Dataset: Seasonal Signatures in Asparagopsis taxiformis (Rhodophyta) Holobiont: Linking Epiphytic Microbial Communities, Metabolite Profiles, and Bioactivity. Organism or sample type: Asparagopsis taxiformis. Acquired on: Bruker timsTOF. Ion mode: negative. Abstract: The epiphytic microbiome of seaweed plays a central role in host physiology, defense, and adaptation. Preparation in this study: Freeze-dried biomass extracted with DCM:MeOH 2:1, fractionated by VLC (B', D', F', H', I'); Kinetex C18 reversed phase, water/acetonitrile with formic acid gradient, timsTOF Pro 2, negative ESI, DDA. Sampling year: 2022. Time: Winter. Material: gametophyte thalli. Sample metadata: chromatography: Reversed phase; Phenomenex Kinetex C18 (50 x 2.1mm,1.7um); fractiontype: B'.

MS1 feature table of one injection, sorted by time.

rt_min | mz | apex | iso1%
8.66 | 116.9725 | 1.4e3 | -
8.68 | 824.9415 | 2.3e3 | -
8.68 | 894.8304 | 1.5e3 | -
8.68 | 403.2885 | 1.4e3 | -
8.71 | 770.8869 | 3.5e3 | -
8.71 | 734.9096 | 3.1e3 | -
8.71 | 772.8832 | 2.1e3 | -
8.71 | 345.1071 | 2.0e3 | -
8.71 | 347.1053 | 1.9e3 | -
8.71 | 810.9257 | 1.9e3 | -
8.73 | 489.2687 | 1.8e3 | -
8.75 | 468.2339 | 1.9e3 | -
8.75 | 327.1798 | 1.3e3 | -
8.78 | 522.3826 | 3.0e3 | -
8.78 | 605.0639 | 2.7e3 | -
8.78 | 643.0383 | 2.0e3 | -
8.78 | 397.2750 | 1.5e3 | -
8.78 | 270.2516 | 1.4e3 | -
8.81 | 341.2702 | 3.4e3 | -
8.81 | 866.8395 | 2.1e3 | -
8.81 | 534.3819 | 1.7e3 | -
8.83 | 465.2243 | 2.1e3 | -
8.88 | 457.3318 | 3.0e3 | -
8.93 | 774.9498 | 2.9e3 | -
8.93 | 810.8678 | 1.4e3 | -
8.93 | 271.2281 | 1.4e3 | -
8.93 | 521.2199 | 1.3e3 | -
8.96 | 373.2024 | 2.5e3 | -
8.96 | 765.9246 | 1.9e3 | -
8.96 | 411.2581 | 1.9e3 | -
8.96 | 758.9104 | 1.8e3 | -
8.96 | 496.2826 | 1.7e3 | -
8.99 | 711.4224 | 2.4e3 | -
8.99 | 425.1855 | 2.2e3 | -
8.99 | 355.3221 | 1.7e3 | -
9.02 | 236.1054 | 1.1e3 | -
9.04 | 411.1698 | 2.3e3 | -
9.04 | 476.2762 | 1.9e3 | -
9.04 | 702.3306 | 1.7e3 | -
9.04 | 154.9474 | 1.7e3 | -
9.04 | 556.3019 | 1.2e3 | -
9.07 | 802.9116 | 1.8e3 | -
9.09 | 640.3031 | 2.4e3 | -
9.09 | 172.9582 | 1.8e3 | -
9.09 | 116.9726 | 1.5e3 | -
9.12 | 487.1924 | 1.7e3 | -
9.12 | 666.3027 | 1.5e3 | -
9.12 | 244.8282 | 1.3e3 | -
9.15 | 357.0722 | 2.1e3 | -
9.18 | 489.1901 | 1.9e3 | -
9.18 | 238.9123 | 1.5e3 | -
9.21 | 732.9305 | 1.7e3 | -
9.21 | 658.9857 | 1.4e3 | -
9.27 | 890.8189 | 3.4e3 | -
9.27 | 858.8711 | 2.8e3 | -
9.27 | 776.9656 | 1.9e3 | -
9.30 | 290.7758 | 3.5e3 | -
9.30 | 236.9163 | 3.4e3 | -
9.30 | 926.7942 | 1.8e3 | -
9.33 | 355.2495 | 2.9e3 | -
9.33 | 127.0014 | 2.0e3 | -
9.36 | 448.2425 | 2.1e3 | -
9.39 | 511.2601 | 1.6e3 | -
9.42 | 299.0266 | 2.7e3 | -
9.42 | 332.7283 | 2.5e3 | -
9.42 | 334.7261 | 2.5e3 | -
9.42 | 316.7396 | 1.6e3 | -
9.42 | 345.2827 | 1.4e3 | -
9.48 | 659.0064 | 2.9e3 | -
9.48 | 532.3655 | 1.9e3 | -
9.48 | 461.3627 | 1.3e3 | -
9.51 | 652.2867 | 2.4e3 | -
9.51 | 488.2589 | 2.0e3 | -
9.51 | 650.5373 | 1.5e3 | -
9.57 | 236.1056 | 1.3e3 | -
9.61 | 720.2954 | 3.3e3 | -
9.61 | 328.2862 | 2.0e3 | -
9.61 | 605.4786 | 1.5e3 | -
9.64 | 653.4283 | 2.7e3 | -
9.64 | 380.7140 | 1.3e3 | -
9.67 | 854.8409 | 3.2e3 | -
9.67 | 435.2970 | 2.3e3 | -
9.67 | 421.2813 | 1.9e3 | -
9.70 | 625.5602 | 3.5e3 | -
9.70 | 769.4797 | 2.3e3 | -
9.70 | 381.3737 | 2.2e3 | -
9.73 | 481.3029 | 2.6e3 | -
9.73 | 563.2483 | 1.8e3 | -
9.76 | 188.9054 | 1.8e3 | -
9.76 | 723.4979 | 1.6e3 | -
9.76 | 457.2588 | 1.4e3 | -
9.76 | 418.3431 | 1.3e3 | -
9.79 | 478.3541 | 2.7e3 | -
9.79 | 666.3023 | 2.4e3 | -
9.79 | 679.2764 | 2.2e3 | -
9.82 | 459.3264 | 2.9e3 | -
9.82 | 305.0033 | 2.8e3 | -
9.82 | 345.0156 | 2.5e3 | -
9.82 | 536.2950 | 2.5e3 | -
9.82 | 560.2781 | 1.6e3 | -
9.82 | 456.2700 | 1.4e3 | -
9.85 | 849.2293 | 2.5e3 | -
9.85 | 448.2431 | 2.3e3 | -
9.85 | 835.2138 | 1.8e3 | -
9.85 | 215.8375 | 1.2e3 | -
9.89 | 403.3072 | 3.1e3 | -
9.92 | 757.6556 | 3.5e3 | -
9.95 | 429.2136 | 1.5e3 | -
9.95 | 471.2736 | 1.3e3 | -
9.98 | 334.7258 | 1.8e3 | -
10.01 | 480.9532 | 3.4e3 | -
10.01 | 555.2674 | 2.7e3 | -
10.01 | 691.3051 | 2.7e3 | -
10.01 | 716.5133 | 1.9e3 | -
10.04 | 949.6095 | 3.1e3 | 62
10.04 | 903.6229 | 2.3e3 | -
10.04 | 397.3321 | 2.0e3 | -
10.10 | 442.2650 | 2.0e3 | -
10.10 | 556.2699 | 1.2e3 | -
10.14 | 843.5832 | 3.3e3 | 49
10.14 | 239.0604 | 2.0e3 | -
10.17 | 683.3913 | 3.5e3 | -
10.17 | 493.3899 | 2.3e3 | -
10.17 | 367.3584 | 1.7e3 | -
10.17 | 819.5381 | 1.1e3 | -
10.17 | 469.2286 | 1.1e3 | -
10.20 | 734.3084 | 2.3e3 | -
10.20 | 685.4067 | 2.0e3 | -
10.20 | 555.3104 | 1.6e3 | -
10.23 | 829.5678 | 2.3e3 | -
10.23 | 643.4621 | 1.8e3 | -
10.23 | 466.3103 | 1.4e3 | -
10.23 | 489.3604 | 1.3e3 | -
10.26 | 834.4906 | 1.9e3 | -
10.29 | 818.3076 | 3.2e3 | 38
10.32 | 833.3271 | 2.2e3 | -
10.32 | 599.3691 | 1.8e3 | -
10.32 | 631.4628 | 1.6e3 | -
10.32 | 591.3373 | 1.3e3 | -
10.36 | 497.3272 | 2.4e3 | -
10.36 | 347.2991 | 1.2e3 | -
10.39 | 332.2953 | 2.6e3 | -
10.39 | 517.2857 | 2.3e3 | -
10.39 | 678.2778 | 2.2e3 | -
10.39 | 809.5414 | 1.9e3 | -
10.39 | 429.2133 | 1.7e3 | -
10.39 | 695.3912 | 1.7e3 | -
10.39 | 641.3053 | 1.1e3 | -
10.42 | 392.3121 | 3.3e3 | -
10.42 | 366.2677 | 1.5e3 | -
10.45 | 807.5271 | 2.9e3 | 52
10.45 | 683.4921 | 2.8e3 | -
10.45 | 221.1547 | 2.1e3 | -
10.45 | 895.5815 | 2.0e3 | -
10.45 | 228.8332 | 2.0e3 | -
10.45 | 625.5053 | 1.5e3 | -
10.48 | 835.5603 | 3.2e3 | 58
10.48 | 653.5355 | 1.3e3 | -
10.51 | 460.3440 | 3.2e3 | -
10.51 | 367.2624 | 1.8e3 | -
10.54 | 592.4668 | 3.3e3 | -
10.54 | 735.4814 | 3.3e3 | 44
10.54 | 662.3273 | 2.2e3 | -
10.54 | 277.1826 | 1.8e3 | -
10.54 | 975.6262 | 1.7e3 | -
10.54 | 357.0145 | 1.2e3 | -
10.58 | 769.4864 | 1.4e3 | -
10.58 | 378.2966 | 1.3e3 | -
10.58 | 523.3379 | 1.2e3 | -
10.61 | 615.3656 | 2.4e3 | -
10.61 | 670.4143 | 2.4e3 | -
10.61 | 363.1851 | 2.3e3 | -
10.61 | 332.2893 | 2.0e3 | -
10.61 | 751.5375 | 1.7e3 | -
10.61 | 345.2831 | 1.5e3 | -
10.61 | 715.4179 | 1.3e3 | -
10.61 | 171.1394 | 1.1e3 | -
10.64 | 198.8979 | 2.8e3 | -
10.64 | 734.3101 | 2.6e3 | -
10.64 | 695.4744 | 2.1e3 | -
10.64 | 691.5202 | 1.5e3 | -
10.64 | 171.1028 | 1.4e3 | -
10.64 | 687.4900 | 1.4e3 | -
10.67 | 282.2808 | 3.5e3 | -
10.67 | 736.2894 | 2.7e3 | -
10.67 | 344.2813 | 2.6e3 | -
10.67 | 691.2877 | 2.0e3 | -
10.67 | 549.4233 | 2.0e3 | -
10.67 | 490.3588 | 1.9e3 | -
10.67 | 582.4025 | 1.9e3 | -
10.67 | 539.3919 | 1.8e3 | -
10.67 | 591.4312 | 1.7e3 | -
10.67 | 671.4291 | 1.7e3 | -
10.67 | 487.3651 | 1.6e3 | -
10.67 | 688.4933 | 1.4e3 | -
10.70 | 523.3930 | 2.5e3 | -
10.70 | 421.1496 | 1.9e3 | -
10.70 | 236.1057 | 1.8e3 | -
10.70 | 553.3126 | 1.7e3 | -
10.70 | 747.5453 | 1.4e3 | -
